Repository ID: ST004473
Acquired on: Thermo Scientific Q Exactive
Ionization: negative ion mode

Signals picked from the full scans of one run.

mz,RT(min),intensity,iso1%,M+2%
141.067,16.93,9.4e5,-,-
83.025,16.93,5.0e5,-,-
154.947,16.93,3.7e5,-,-
82.003,16.93,3.4e5,-,-
179.976,16.93,2.4e5,-,-
384.951,16.94,4.1e5,-,-
466.954,16.94,3.3e5,-,-
500.977,16.94,2.1e5,-,-
556.944,16.94,1.6e5,-,-
484.920,16.95,1.8e5,-,-
434.949,16.96,6.4e5,-,-
181.086,16.96,2.4e5,-,-
118.970,16.96,6.5e5,-,-
674.950,16.96,2.3e5,-,-
369.981,16.96,2.0e5,-,-
614.929,16.96,2.0e5,-,-
76.970,16.96,1.8e5,-,-
140.799,16.96,1.6e5,-,-
224.015,16.97,2.3e5,-,-
138.988,16.97,2.1e5,-,-
248.997,16.97,1.6e5,-,-
450.980,16.98,1.3e6,-,-
106.041,16.98,6.4e5,-,-
704.919,16.98,1.9e5,-,-
142.321,16.98,1.6e5,-,-
442.965,16.98,1.5e5,-,-
342.979,16.98,1.3e6,-,-
516.952,16.98,5.1e5,-,-
468.946,16.98,4.6e5,-,-
136.991,16.98,2.5e5,-,-
599.957,16.98,1.6e5,-,-
550.950,16.99,5.2e5,-,-
227.005,16.99,3.2e5,-,-
137.028,16.99,2.7e5,-,-
548.957,16.99,2.6e5,-,-
171.028,16.99,2.2e5,-,-
263.151,16.99,1.9e5,-,-
330.989,16.99,1.8e5,-,-
763.962,16.99,1.6e5,-,-
381.010,16.99,1.6e5,-,-
